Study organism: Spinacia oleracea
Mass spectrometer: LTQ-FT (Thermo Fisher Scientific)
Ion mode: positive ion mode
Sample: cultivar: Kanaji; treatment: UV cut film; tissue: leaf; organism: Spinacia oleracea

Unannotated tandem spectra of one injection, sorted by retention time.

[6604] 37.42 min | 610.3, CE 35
578.3 (9)
577.3 (21)
449.2 (26)
448.2 (100)
436.0 (14)
398.3 (29)
397.2 (94)
368.1 (12)
365.2 (15)
195.1 (16)

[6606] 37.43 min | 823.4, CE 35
783.1 (96)
759.4 (50)
726.1 (65)
716.3 (46)
707.8 (100)
678.5 (57)
594.3 (90)
554.3 (79)
553.3 (51)
463.7 (53)

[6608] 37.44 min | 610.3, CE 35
577.2 (25)
449.2 (21)
448.2 (100)
436.1 (14)
398.2 (22)
397.2 (100)
368.2 (11)
365.2 (13)
236.1 (10)
195.1 (18)

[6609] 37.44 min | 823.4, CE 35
748.2 (20)
734.1 (47)
692.5 (21)
677.3 (28)
648.4 (14)
581.1 (15)
553.6 (100)
487.3 (14)
477.2 (13)
413.2 (16)

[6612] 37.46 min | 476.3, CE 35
458.2 (5)
335.2 (100)

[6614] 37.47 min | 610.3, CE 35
578.2 (10)
577.2 (21)
449.2 (25)
448.2 (98)
436.2 (15)
398.3 (26)
397.2 (100)
368.2 (10)
365.2 (15)
195.1 (17)

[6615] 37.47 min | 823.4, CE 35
808.0 (51)
746.9 (51)
692.0 (36)
640.8 (40)
554.1 (63)
553.2 (70)
548.8 (89)
542.9 (100)
528.2 (91)
399.4 (33)

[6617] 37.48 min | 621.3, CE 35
593.2 (29)
589.3 (8)
562.3 (8)
561.3 (100)
533.2 (7)

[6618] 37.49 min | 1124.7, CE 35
1106.6 (24)
1105.8 (10)
1067.6 (5)
1066.5 (100)
1065.6 (36)
1038.6 (6)
995.6 (8)

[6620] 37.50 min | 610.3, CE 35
577.2 (22)
449.2 (19)
448.2 (100)
436.1 (13)
398.2 (22)
397.2 (96)
368.2 (11)
365.2 (14)
236.3 (9)
195.1 (18)

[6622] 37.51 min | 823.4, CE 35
805.3 (41)
801.8 (32)
777.0 (40)
775.9 (33)
703.2 (35)
682.5 (35)
669.1 (100)
577.2 (85)
532.5 (100)
309.3 (34)

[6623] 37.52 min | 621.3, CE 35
593.2 (32)
589.2 (8)
562.3 (7)
561.2 (100)
533.3 (7)

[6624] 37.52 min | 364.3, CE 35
305.3 (100)

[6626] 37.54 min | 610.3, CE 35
577.2 (23)
449.2 (21)
448.2 (100)
436.1 (14)
398.2 (24)
397.2 (97)
368.2 (12)
365.3 (15)
236.2 (8)
195.2 (19)

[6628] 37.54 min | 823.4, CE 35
803.4 (64)
774.3 (37)
743.4 (36)
734.9 (68)
727.5 (31)
677.8 (38)
553.6 (57)
473.3 (23)
425.1 (33)
423.1 (100)

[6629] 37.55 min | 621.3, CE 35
593.2 (28)
589.2 (8)
562.2 (5)
561.3 (100)
533.2 (7)

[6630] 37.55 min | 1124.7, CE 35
1106.6 (25)
1105.6 (16)
1067.6 (6)
1066.6 (100)
1065.6 (81)
1038.6 (6)
1037.5 (4)
995.6 (8)
994.6 (6)

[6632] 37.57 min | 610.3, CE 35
577.2 (23)
449.2 (24)
448.2 (100)
436.1 (14)
398.3 (23)
397.2 (97)
368.2 (13)
365.2 (14)
236.1 (11)
195.1 (18)

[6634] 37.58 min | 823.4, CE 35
805.0 (100)
800.0 (28)
731.7 (22)
692.1 (47)
683.8 (30)
553.3 (24)
486.7 (33)
478.5 (31)
455.8 (20)
423.1 (24)

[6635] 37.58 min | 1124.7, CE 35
1106.6 (26)
1105.6 (21)
1067.6 (5)
1066.5 (100)
1065.6 (91)
1038.6 (6)
1037.6 (5)
995.6 (9)
994.5 (8)

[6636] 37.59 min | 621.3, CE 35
593.3 (29)
589.2 (9)
562.3 (7)
561.2 (100)
533.2 (7)

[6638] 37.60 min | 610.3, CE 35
577.2 (23)
449.2 (22)
448.2 (100)
436.1 (13)
398.2 (22)
397.2 (98)
368.2 (11)
365.2 (13)
236.2 (9)
195.1 (17)

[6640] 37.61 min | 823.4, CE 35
814.1 (44)
806.1 (59)
778.3 (32)
772.8 (71)
682.3 (100)
677.9 (35)
668.9 (34)
665.1 (29)
578.5 (19)
553.3 (66)

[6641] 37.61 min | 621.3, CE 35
593.3 (29)
589.2 (8)
562.3 (8)
561.2 (100)
533.3 (6)

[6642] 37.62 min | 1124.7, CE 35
1106.6 (24)
1105.6 (13)
1067.5 (5)
1066.6 (100)
1065.5 (61)
1038.6 (6)
995.5 (8)
994.5 (5)

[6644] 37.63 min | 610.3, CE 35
577.2 (22)
449.2 (24)
448.1 (98)
436.2 (14)
398.3 (24)
397.2 (100)
368.2 (12)
365.2 (13)
236.2 (10)
195.2 (17)

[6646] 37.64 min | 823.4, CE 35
813.3 (79)
788.4 (43)
729.3 (100)
712.4 (49)
684.8 (36)
682.4 (58)
677.9 (38)
575.4 (37)
561.1 (47)
558.0 (33)

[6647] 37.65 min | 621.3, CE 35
593.2 (30)
589.2 (10)
562.2 (9)
561.2 (100)
533.3 (6)

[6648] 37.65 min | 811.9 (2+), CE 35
1222.5 (10)
1165.5 (20)
1164.5 (9)
788.5 (17)
737.2 (100)
736.5 (23)
722.8 (12)
681.0 (24)
680.2 (53)
666.5 (21)

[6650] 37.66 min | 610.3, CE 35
577.2 (22)
449.2 (20)
448.1 (100)
436.2 (11)
398.2 (25)
397.2 (100)
368.2 (11)
365.2 (14)
236.3 (10)
195.2 (18)
